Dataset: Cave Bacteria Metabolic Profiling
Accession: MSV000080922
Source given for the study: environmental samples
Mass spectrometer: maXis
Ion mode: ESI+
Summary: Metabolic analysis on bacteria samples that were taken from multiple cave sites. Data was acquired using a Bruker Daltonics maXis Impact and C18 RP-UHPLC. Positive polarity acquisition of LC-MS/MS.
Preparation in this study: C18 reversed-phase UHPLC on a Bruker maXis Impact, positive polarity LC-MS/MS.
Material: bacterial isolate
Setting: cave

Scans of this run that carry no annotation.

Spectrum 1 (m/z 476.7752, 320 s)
Peak m/z|intensity
110.0703|100
144.0649|39
155.0930|27
161.0925|16
166.0599|18
197.1040|31
225.0967|33
255.0966|15
266.1232|31
268.2265|15
271.1399|23
272.1240|16
294.2423|34
307.1531|14
323.2660|27
325.1584|28
328.6790|18
351.2583|14
353.1564|48
370.1800|18
370.6937|15
426.2043|23

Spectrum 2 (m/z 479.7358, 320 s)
Peak m/z|intensity
110.0710|97
146.0599|36
161.0949|62
179.0920|27
188.0702|100
189.0748|19
197.1018|26
205.1034|25
225.0977|30
266.1258|42
271.1387|31
294.2440|45
295.2458|18
296.1362|18
307.1670|28
319.6683|30
325.1613|43
328.6711|26
353.1563|35
370.1804|19
449.2184|19
479.7406|18

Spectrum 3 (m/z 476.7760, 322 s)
Peak m/z|intensity
110.0710|81
129.0643|38
141.0686|28
144.0805|100
150.0676|41
155.0932|34
197.1015|45
225.0984|43
235.1373|26
255.0973|44
259.1768|33
266.1241|44
271.1355|28
281.1626|29
284.2573|27
294.2427|44
307.1597|34
325.1632|54
328.6744|34
332.2087|25
351.2591|50
426.2077|28

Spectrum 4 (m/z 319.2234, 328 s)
Peak m/z|intensity
109.1036|5
151.1108|4
153.9823|5
167.0154|4
183.0084|5
186.0066|9
197.9751|6
201.0136|4
215.0333|9
215.9874|4
216.0201|10
227.9840|25
230.0029|7
230.9824|8
233.0441|4
245.9966|29
248.0094|11
260.0111|70
260.9962|4
278.0213|67
290.0214|51
308.0315|100

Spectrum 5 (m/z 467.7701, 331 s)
Peak m/z|intensity
101.0683|22
110.0706|100
130.0473|19
150.0654|33
176.0805|22
179.0917|70
193.1075|19
198.0863|36
207.0869|40
221.1054|25
234.1333|20
240.1000|29
250.1263|24
257.1222|46
266.1219|27
298.2716|31
307.1505|49
308.2583|55
309.2596|19
335.1454|35
365.2768|23
464.1933|28

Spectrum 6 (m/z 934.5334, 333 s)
Peak m/z|intensity
110.0707|20
198.0910|8
257.1242|13
258.1256|8
335.1433|13
364.1385|8
365.2458|9
412.1927|9
464.1828|14
477.1448|9
481.2198|25
482.2117|8
592.2380|11
604.0361|9
609.2759|21
610.2717|14
660.4021|10
661.4119|8
797.4772|8
916.5139|11
917.5134|14
934.5331|100

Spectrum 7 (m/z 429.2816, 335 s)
Peak m/z|intensity
105.0675|3
133.0638|8
158.9712|3
171.0210|3
176.1065|3
211.1435|3
212.0906|3
226.0522|3
227.1936|3
228.1332|4
254.1032|3
282.1310|3
298.1502|3
300.1474|3
300.1811|4
309.1784|8
343.1622|3
360.1362|3
387.2332|15
388.2391|4
392.1581|4
429.2804|100

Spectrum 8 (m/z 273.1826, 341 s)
Peak m/z|intensity
84.0919|5
91.0558|6
92.0720|5
95.0840|5
110.9736|5
116.0027|5
117.0714|9
128.0048|6
129.0213|5
143.0732|5
144.0802|100
145.0836|15
191.0806|17
204.0920|5
209.1033|5
217.1266|6
230.0939|9
244.1205|5
247.0299|5
256.1670|6
256.2285|19
273.1792|8

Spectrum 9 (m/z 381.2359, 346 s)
Peak m/z|intensity
79.0529|15
105.0664|13
129.1015|26
147.1118|13
156.0946|13
169.1001|13
172.0415|14
173.0520|14
194.0051|18
196.0371|14
198.1329|13
205.0950|13
215.0998|13
218.0327|13
249.1239|15
271.1693|14
295.1978|17
310.9828|13
319.1987|17
341.1509|14
366.3112|14
381.2328|100

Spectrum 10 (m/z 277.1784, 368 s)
Peak m/z|intensity
96.8972|8
100.9900|9
105.0329|10
109.0617|10
110.1043|9
116.0349|9
117.0692|11
136.0112|8
137.0541|9
148.0821|8
149.0208|10
149.0871|8
163.0762|12
177.1271|12
179.1095|27
193.0705|8
197.0850|8
205.1128|9
229.0401|9
235.1694|100
236.1716|25
277.1787|10

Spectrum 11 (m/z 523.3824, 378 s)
Peak m/z|intensity
99.0794|48
104.9922|58
115.0717|100
115.1032|48
164.9207|46
220.0804|46
244.0585|47
244.1361|51
247.0581|50
261.0450|43
280.9503|46
308.2058|45
311.2564|43
313.1600|44
314.1704|50
323.1012|44
335.1521|65
353.1617|48
370.1371|44
406.2769|44
421.1429|44
458.1713|47

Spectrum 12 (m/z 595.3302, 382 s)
Peak m/z|intensity
99.0893|10
133.0830|14
156.0797|10
161.0963|9
177.0919|9
220.0893|9
254.1096|13
279.9650|9
289.1247|9
315.1349|10
317.1402|51
319.1494|9
335.1518|100
336.1571|25
337.1571|10
337.3543|9
341.1106|9
352.1649|10
353.1700|36
354.1694|13
355.2177|9
595.3272|18

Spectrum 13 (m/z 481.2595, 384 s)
Peak m/z|intensity
91.0533|9
102.0957|13
115.0562|9
154.0204|12
164.9385|9
172.0951|9
185.0084|9
191.1419|9
198.9984|8
201.0817|9
206.1532|9
212.0166|9
217.0066|9
221.0455|8
237.1178|9
245.0718|8
254.1015|10
302.9000|9
374.1135|9
417.2561|8
447.5497|9
481.2618|100

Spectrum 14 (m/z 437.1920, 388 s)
Peak m/z|intensity
95.0493|20
105.0391|19
110.0710|20
130.0665|19
140.0468|19
147.1181|18
148.9659|18
157.0888|22
171.1485|20
173.1097|18
186.1106|25
188.1746|20
211.1349|20
229.1646|27
230.0801|19
233.0800|25
283.0936|19
303.1231|39
310.3072|41
331.1474|25
331.1872|22
437.1911|100

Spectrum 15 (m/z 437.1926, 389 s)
Peak m/z|intensity
87.0431|13
99.0102|14
150.0937|12
158.0780|11
172.1051|11
178.0455|13
185.0797|11
202.9946|16
225.0804|11
228.1305|15
229.1513|14
235.0110|12
239.1367|14
253.2864|12
275.9979|11
289.1302|11
303.0627|12
310.3075|20
326.2043|22
334.6761|13
435.2086|16
437.1927|100

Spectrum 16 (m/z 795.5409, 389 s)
Peak m/z|intensity
154.8479|5
155.0756|5
160.1414|5
172.0925|5
173.1018|5
177.9951|5
178.9910|5
205.1356|5
292.9471|6
328.7605|5
362.2330|6
381.2486|5
452.2044|5
483.5576|5
489.2216|7
508.8971|6
520.1422|5
537.9360|7
587.2026|5
607.9213|6
729.9275|5
795.5413|100

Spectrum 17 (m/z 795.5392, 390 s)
Peak m/z|intensity
131.0751|4
151.0644|5
168.1425|5
172.1001|4
198.1272|5
233.1708|5
247.0830|5
279.0642|4
371.0609|4
376.0614|5
376.1038|4
384.3792|4
422.2366|5
429.1307|4
437.1938|10
494.2021|4
514.1749|4
528.7545|4
539.1074|4
592.3918|4
729.9272|10
795.5411|100

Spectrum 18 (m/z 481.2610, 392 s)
Peak m/z|intensity
105.0696|7
106.0663|7
125.1157|8
140.0797|7
156.0926|7
172.0930|12
173.0469|7
181.9954|7
186.1160|9
198.0546|7
220.1040|7
232.8827|7
245.0657|7
249.0807|7
267.0951|8
273.1751|7
286.1385|7
289.1017|7
323.2728|8
366.2544|7
393.1469|7
481.2621|100

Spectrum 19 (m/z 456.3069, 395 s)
Peak m/z|intensity
85.0407|5
99.0584|5
110.0710|7
140.0830|20
157.0607|16
163.0716|7
169.0619|7
172.0286|4
172.0946|5
179.1024|11
180.1041|6
186.0868|100
187.0901|12
194.0801|5
207.1028|8
215.0652|12
228.1315|5
232.0919|85
233.0959|10
254.1015|4
282.2439|8
335.1638|5

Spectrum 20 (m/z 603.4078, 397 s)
Peak m/z|intensity
136.0809|4
170.0894|3
197.0101|3
211.0425|4
254.1129|3
271.0341|3
298.1621|3
307.0869|3
313.2045|3
352.9713|3
355.1968|3
362.8402|3
370.8491|3
412.9918|3
420.2299|3
454.9352|3
486.3113|3
501.2539|3
511.8388|3
512.1942|3
561.3541|3
603.4065|100

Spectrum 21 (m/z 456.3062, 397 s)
Peak m/z|intensity
87.0431|14
104.0635|11
107.0513|11
113.0904|11
119.0890|10
140.0833|16
157.0655|35
169.0561|23
172.0946|36
186.0873|100
207.0988|28
213.9721|13
215.0658|25
232.0912|43
249.1155|16
259.1730|10
267.1310|10
273.8853|10
289.1458|13
301.1488|14
303.0699|13
308.2584|16

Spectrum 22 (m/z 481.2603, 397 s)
Peak m/z|intensity
98.0080|7
113.0735|6
175.1373|6
204.0184|6
208.8076|7
213.8849|6
235.0233|7
251.1273|6
264.0374|7
293.1753|9
298.2136|6
308.0281|6
321.3815|6
322.1731|6
337.2037|6
402.7032|6
421.1962|6
453.2536|7
478.2813|11
478.3311|6
479.2692|8
481.2611|100

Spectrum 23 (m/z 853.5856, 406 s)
Peak m/z|intensity
133.0693|2
177.9182|3
226.9541|4
287.2020|2
293.1139|3
306.0878|2
321.0750|2
345.1869|2
377.2553|2
415.2933|2
441.1265|2
452.3736|2
480.0758|2
497.1544|2
539.9850|2
562.9106|2
627.8630|2
771.1909|2
778.0122|2
807.9871|2
851.3136|3
853.5820|100

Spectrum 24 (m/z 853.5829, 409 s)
Peak m/z|intensity
136.0761|5
149.1332|5
230.1167|5
233.1709|5
282.9228|5
356.1375|5
385.1865|4
387.9339|4
391.2414|5
423.2953|5
435.2717|4
459.1717|5
485.9339|4
502.1796|4
531.9637|5
571.0391|5
644.0070|5
678.7469|5
738.7980|5
775.6517|5
807.9963|7
853.5817|100

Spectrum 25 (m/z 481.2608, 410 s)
Peak m/z|intensity
82.0249|6
83.0507|7
117.1080|6
123.1226|6
130.9339|6
135.0440|6
140.0820|8
150.1327|6
172.0978|15
177.1105|7
186.0866|31
215.0670|7
220.9424|8
232.0951|14
246.1218|6
256.1544|6
276.9631|9
291.1874|6
377.2805|7
403.1259|7
439.1540|8
481.2599|100

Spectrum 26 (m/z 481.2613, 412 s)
Peak m/z|intensity
89.0594|9
89.8981|7
109.1012|6
148.9877|6
158.0978|6
165.1046|7
171.0028|6
172.0938|7
186.0899|15
205.7567|6
215.1075|6
223.1081|6
228.1370|8
232.0901|18
243.0441|6
254.0990|7
290.1334|6
311.1371|7
327.1891|6
394.1385|6
441.8740|7
481.2599|100

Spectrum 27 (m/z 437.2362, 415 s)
Peak m/z|intensity
95.0860|9
130.0881|6
151.1236|7
189.1203|9
197.1589|6
204.9960|8
210.0875|6
210.8719|6
225.1264|9
242.9696|6
243.1319|30
243.1710|8
249.1590|6
295.0806|6
327.1926|8
338.0189|6
351.1396|9
355.2554|12
369.3114|7
384.2078|6
435.3059|8
437.2338|100

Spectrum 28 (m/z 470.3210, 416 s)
Peak m/z|intensity
99.0542|6
131.0408|4
140.0810|21
141.0834|5
157.0607|18
168.0755|4
169.0596|12
170.0683|3
186.0870|100
187.0914|11
198.0685|3
215.0665|9
232.0918|59
233.0961|6
240.1090|4
246.9175|3
248.1810|3
251.1397|3
296.2548|5
340.2812|3
405.1649|4
467.8175|4

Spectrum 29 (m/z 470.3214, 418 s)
Peak m/z|intensity
97.0401|6
99.0537|6
125.9977|6
130.0891|5
140.0608|5
140.0819|13
157.0591|9
169.0591|7
186.0867|100
187.0879|8
215.0668|11
232.0921|41
233.0941|10
307.1912|5
312.6607|5
331.2086|6
340.2789|8
351.1323|5
369.1929|6
467.3075|7
467.8128|8
468.3091|6

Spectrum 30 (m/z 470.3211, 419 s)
Peak m/z|intensity
99.0552|3
131.0436|2
140.0822|13
141.0843|2
157.0606|14
168.0794|2
169.0616|5
172.0998|2
186.0871|100
187.0897|11
214.0844|2
215.0655|10
232.0928|48
233.0939|6
296.2581|3
322.2734|3

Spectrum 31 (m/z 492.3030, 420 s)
Peak m/z|intensity
153.0671|5
159.0439|5
172.1022|5
177.0918|5
208.0693|10
209.0683|6
210.9961|6
215.0753|6
223.1015|5
236.0634|8
241.0586|9
246.1840|6
254.0752|74
255.0775|11
289.8659|5
297.0028|5
311.0389|7
334.9633|5
362.2627|7
365.0606|6
447.1544|5
492.3028|100

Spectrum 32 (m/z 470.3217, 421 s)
Peak m/z|intensity
111.0569|6
131.0431|3
140.0820|23
157.0603|23
158.0638|3
169.0611|10
171.0772|2
172.0948|3
186.0866|100
187.0908|10
214.0861|4
215.0652|15
216.0698|3
232.0926|66
233.0921|7
263.1946|2
296.2567|7
297.2626|3
340.2921|3
467.3072|13
467.8052|7
468.3000|3

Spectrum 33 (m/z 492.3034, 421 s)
Peak m/z|intensity
83.0850|12
90.9774|10
113.8992|10
129.9304|10
147.0343|11
152.1045|10
181.0097|10
186.0840|10
208.0687|22
209.0535|11
231.0056|11
233.0979|9
249.0899|11
254.0749|100
255.0743|29
305.1717|10
316.9173|12
362.2665|14
374.0133|10
468.2933|10
489.2940|12
492.3017|87

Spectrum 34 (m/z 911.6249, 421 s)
Peak m/z|intensity
103.0822|2
117.0893|5
255.0704|2
314.1667|3
357.0607|3
460.1730|2
514.2784|3
519.0195|2
531.1431|2
531.6104|2
585.0942|3
591.1102|3
619.0081|3
622.7079|2
630.9644|2
632.1733|3
645.0456|2
680.6744|2
757.4515|2
821.6772|2
830.9109|2
911.6262|100

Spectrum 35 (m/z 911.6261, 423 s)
Peak m/z|intensity
130.0573|2
157.0771|3
176.1329|3
201.1296|2
289.1803|3
329.2002|3
332.2259|2
357.1435|2
474.2484|2
493.2923|3
545.1149|2
546.1595|2
581.5178|2
611.6024|2
622.1577|2
629.2432|2
647.3425|2
676.9717|2
702.9097|3
710.6517|3
810.6210|2
911.6277|100

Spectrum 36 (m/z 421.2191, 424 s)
Peak m/z|intensity
93.0828|8
95.0841|8
105.0656|8
107.0965|9
122.1079|7
130.9977|8
144.9994|7
148.9829|7
149.0206|9
172.0964|14
172.9880|7
177.1264|7
180.9966|7
187.1262|7
188.1418|10
243.0101|8
296.0378|8
304.8199|8
320.0963|7
375.2125|10
419.1722|12
421.2162|100

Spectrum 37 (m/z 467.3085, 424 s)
Peak m/z|intensity
87.0450|7
139.0066|7
140.0813|33
157.0614|15
169.0634|17
172.0390|8
186.0879|100
187.0920|12
203.1136|7
215.0670|19
232.0941|48
233.0989|8
237.1062|7
263.1949|14
285.1266|7
296.2572|8
322.6728|7
342.2388|7
363.2591|7
394.1369|7
464.7880|9
467.3071|84

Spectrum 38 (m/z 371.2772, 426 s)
Peak m/z|intensity
83.0869|8
95.0880|10
110.0730|10
123.1226|9
127.9982|10
146.1192|8
159.1192|7
187.8965|7
203.9303|8
211.1512|7
246.0594|7
247.9352|7
259.1441|7
268.9306|7
273.0569|11
303.1840|8
311.2004|7
324.3269|7
340.7327|9
369.1958|7
369.2940|17
371.2735|100

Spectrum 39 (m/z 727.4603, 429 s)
Peak m/z|intensity
123.1226|3
149.0290|3
159.0877|3
195.1255|2
210.9934|2
211.1407|3
278.1056|2
284.1313|2
301.1369|2
353.1683|2
381.2486|2
413.2785|2
415.1071|3
480.0542|3
483.1252|2
514.2880|2
516.1108|3
543.1496|2
556.1934|2
622.1483|2
651.2681|2
727.4587|100

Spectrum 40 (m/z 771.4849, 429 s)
Peak m/z|intensity
93.0713|6
125.1269|5
186.1160|4
201.1269|4
236.1063|4
266.8947|6
299.0860|5
301.1376|7
327.1048|4
369.2468|5
373.2415|4
394.0777|4
436.0852|4
452.0186|4
457.1552|6
481.1828|5
483.2281|4
485.2640|5
491.1582|4
550.2883|5
582.0745|4
771.4816|100

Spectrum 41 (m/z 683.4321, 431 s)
Peak m/z|intensity
109.0992|2
142.0629|2
202.0329|2
211.1147|2
235.1086|2
263.2240|2
268.0902|2
279.0711|2
304.9899|2
320.2173|2
326.1205|2
355.2530|2
372.8444|2
379.2177|2
391.1866|3
405.2241|3
621.0382|2
676.0726|2
679.7836|3
680.8879|3
681.3859|2
683.4315|100

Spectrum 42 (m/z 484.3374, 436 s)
Peak m/z|intensity
97.0793|3
97.1008|3
131.0454|4
140.0813|17
157.0598|16
169.0617|9
186.0875|100
187.0898|9
215.0657|11
216.0702|5
232.0919|54
232.1461|3
233.0977|4
310.2742|6
331.2106|5
336.2907|4
371.2316|3
389.2534|8
447.2886|8
479.3311|3
481.2626|14
482.2657|13

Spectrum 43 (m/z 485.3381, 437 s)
Peak m/z|intensity
97.0656|7
140.0818|24
157.0589|27
169.0619|14
170.0191|7
172.0948|9
186.0866|100
187.0875|9
215.0660|15
232.0918|76
233.0952|8
255.1599|7
311.2739|6
313.2002|8
331.2087|8
336.2836|7
389.2477|16
390.2464|8
447.2932|14
448.2918|12
482.3118|6
483.2697|8

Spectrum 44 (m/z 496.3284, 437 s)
Peak m/z|intensity
105.0737|3
114.0902|3
128.1173|3
145.1141|3
154.0697|3
157.0680|3
173.0259|3
186.0858|3
186.1132|5
187.0907|3
251.0515|3
266.1019|4
277.2112|3
322.1659|3
339.1017|3
383.0360|3
383.8261|3
416.9882|3
426.7869|3
433.1468|3
437.2278|4
496.3284|100

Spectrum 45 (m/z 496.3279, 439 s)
Peak m/z|intensity
158.0921|4
175.0978|2
187.1180|2
194.1093|2
203.1249|2
215.0638|2
217.0477|2
218.1003|2
233.1528|2
252.1615|2
255.1588|4
263.1175|2
301.2108|3
313.1988|3
347.1758|3
371.2423|3
390.2553|3
413.0482|2
422.8867|2
447.2990|5
493.8297|2
496.3276|100

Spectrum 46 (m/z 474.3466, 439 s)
Peak m/z|intensity
87.0821|19
97.0656|19
99.0791|27
99.9698|21
108.0821|17
115.0816|21
117.0904|23
150.0962|20
157.1251|18
159.1368|17
164.9871|21
268.1195|18
276.8473|17
297.9286|17
331.2216|18
333.2440|18
363.1909|17
365.1693|17
378.2660|17
408.1342|17
426.2083|20
474.3495|100

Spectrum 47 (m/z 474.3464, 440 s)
Peak m/z|intensity
87.0431|7
89.0595|9
101.0569|11
108.0827|7
112.8770|7
120.0758|7
172.0990|11
173.0417|7
175.1348|10
186.1052|7
190.1658|7
284.9327|7
286.9427|7
301.1367|7
302.1432|7
304.1584|13
305.1595|16
341.1695|7
364.1820|7
416.2798|12
417.2766|8
474.3452|100

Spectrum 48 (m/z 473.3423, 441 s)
Peak m/z|intensity
99.0808|4
101.0596|3
157.0026|3
173.1306|11
184.0581|2
185.0573|2
191.0734|2
200.1134|2
273.0439|3
275.1600|3
287.2729|2
289.0411|3
298.2720|3
302.1950|3
305.1564|2
344.1391|2
364.1805|3
392.3239|2
393.1125|3
409.1575|3
416.2764|3
473.3444|100

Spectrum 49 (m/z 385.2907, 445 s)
Peak m/z|intensity
95.0725|9
98.9548|9
101.0040|10
103.0218|9
115.0862|9
130.0869|9
130.9803|10
131.0022|11
145.1046|10
162.0969|10
164.9259|9
171.1173|9
173.1347|11
211.1562|9
212.1326|11
308.9602|11
339.2922|9
345.2333|13
373.2262|9
383.2130|9
383.3216|14
385.2903|100

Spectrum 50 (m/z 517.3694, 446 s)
Peak m/z|intensity
130.0835|6
157.0324|4
172.0951|10
173.0783|4
177.1132|5
226.1039|4
230.1396|5
242.1526|4
245.0627|4
254.0971|4
275.1170|5
279.9551|5
292.1564|4
308.8415|4
314.0931|4
333.1399|4
346.2293|4
355.2104|4
364.2075|4
372.1709|4
428.7936|5
517.3705|100

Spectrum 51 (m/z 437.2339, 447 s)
Peak m/z|intensity
112.0738|9
116.9870|9
119.9561|8
119.9844|8
171.0367|8
173.0862|10
174.0761|8
178.0111|8
185.0102|8
186.9142|7
186.9849|8
199.0266|7
202.0555|8
205.0389|10
238.0621|10
264.2247|8
265.1496|7
283.1304|8
323.1872|9
325.1234|9
338.1790|8
437.2347|100

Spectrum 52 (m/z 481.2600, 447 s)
Peak m/z|intensity
133.0991|6
140.0839|6
157.0583|8
158.0604|6
158.0829|9
164.0616|6
167.0901|7
172.0975|7
186.0847|16
187.0963|7
232.0930|12
252.0479|6
257.1385|8
258.1276|6
295.0809|8
351.1102|6
365.0933|7
387.2416|9
389.2587|6
395.0846|6
478.1993|6
481.2613|100

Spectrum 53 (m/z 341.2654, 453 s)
Peak m/z|intensity
83.0942|6
84.9637|8
92.1129|6
99.0062|5
102.0817|6
105.0350|5
107.0883|5
144.0822|25
163.0706|5
169.0330|5
189.8662|5
215.0317|7
216.0415|5
228.0485|6
271.0372|5
272.1642|6
285.1810|5
295.2140|5
303.9389|5
326.3068|12
338.8333|6
341.2645|100

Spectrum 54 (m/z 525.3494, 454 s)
Peak m/z|intensity
117.0910|2
123.0785|1
149.0192|1
164.9922|1
172.0973|2
194.0795|1
244.1673|2
252.1473|2
256.1798|1
273.1707|2
297.2411|3
300.1044|1
305.7297|2
321.2379|2
322.2377|1
331.2119|2
353.1355|1
389.2495|4
447.2959|2
505.3327|2
521.6938|1
525.3497|100

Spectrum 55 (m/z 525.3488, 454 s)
Peak m/z|intensity
95.0861|2
99.0854|1
123.1138|2
172.0965|2
177.1105|1
190.1595|1
223.1165|2
249.1108|2
270.2100|1
291.2292|2
297.2454|3
313.1897|2
327.2287|1
331.2079|3
343.2251|1
371.2440|3
387.2377|2
389.2510|2
447.2927|2
448.3062|2
505.3379|2
525.3492|100

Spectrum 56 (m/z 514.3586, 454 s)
Peak m/z|intensity
115.0767|18
117.0908|90
175.1318|29
186.1224|18
273.1667|23
274.1667|16
313.1999|56
314.1992|14
315.2021|16
329.1938|16
331.2099|40
332.2126|15
371.2386|42
372.2446|21
389.2503|91
390.2528|20
429.2833|23
445.2777|21
447.2917|100
448.2991|33
505.3349|49
506.3386|34

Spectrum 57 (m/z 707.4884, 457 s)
Peak m/z|intensity
96.0558|2
155.9532|3
164.1126|2
177.1238|3
179.1561|3
223.9576|2
286.9496|3
289.0174|2
289.2743|3
296.2020|3
304.8304|3
315.1855|3
317.2045|3
371.1617|3
433.1803|3
455.1134|3
508.8482|3
527.2433|3
567.3879|3
576.2242|3
694.8757|3
707.4891|100

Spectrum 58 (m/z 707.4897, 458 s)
Peak m/z|intensity
229.1545|6
241.0803|5
247.2019|7
342.6911|6
343.2212|8
347.2621|6
348.8602|7
361.1405|6
365.2583|6
401.2005|6
404.1682|6
405.1959|5
417.2968|6
435.7531|5
471.4693|6
500.0839|6
509.2739|6
527.4529|8
612.8864|6
618.4796|7
705.3911|6
707.4900|100

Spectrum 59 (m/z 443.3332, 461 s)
Peak m/z|intensity
70.0763|6
85.9763|7
124.9668|6
136.0809|6
147.0723|6
158.0728|7
158.1228|6
163.1158|6
166.9154|6
172.0935|9
175.0873|6
185.0818|7
191.1060|10
209.0946|6
241.1266|7
244.0120|6
315.0908|6
338.8566|7
349.0051|7
377.3735|8
441.3061|7
443.3340|100

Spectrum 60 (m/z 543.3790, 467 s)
Peak m/z|intensity
95.0880|19
117.0916|44
157.1195|34
172.0937|19
173.0965|18
215.1220|20
233.1712|25
255.1518|33
256.1651|20
313.1977|29
314.2068|22
331.2080|71
371.2377|25
389.2512|72
390.2598|53
429.2804|35
445.2714|20
446.2830|19
447.2921|100
505.3328|52
506.3412|19
540.2764|20

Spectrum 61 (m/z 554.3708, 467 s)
Peak m/z|intensity
105.0676|2
117.0885|4
216.1368|3
217.1209|2
226.9571|2
236.1581|4
244.1337|2
246.1466|2
250.0290|2
262.1415|4
288.1211|2
308.1471|3
321.9448|2
364.9985|2
389.2540|4
397.0307|2
427.9910|2
447.2958|4
469.3362|2
506.3294|3
529.3638|2
554.3696|100

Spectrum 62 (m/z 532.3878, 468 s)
Peak m/z|intensity
87.0419|53
99.0792|29
101.0959|22
108.0885|24
117.0911|45
134.1538|25
137.1123|27
150.0937|26
163.0878|24
173.1007|26
175.0083|26
175.1342|26
216.0619|25
218.1502|34
321.8055|24
325.2020|24
333.2376|24
349.1965|28
375.1331|25
491.0258|24
514.0309|24
532.3890|100

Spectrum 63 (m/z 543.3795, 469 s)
Peak m/z|intensity
99.0803|21
117.0900|52
233.1741|15
249.0682|11
255.1552|15
268.1202|14
313.1989|44
331.2076|41
371.2380|34
372.2502|12
389.2494|100
390.2548|19
391.2577|11
429.2782|27
445.2736|14
446.2829|11
447.2908|64
448.2993|25
503.3120|26
505.3305|46
506.3359|20
507.3533|15
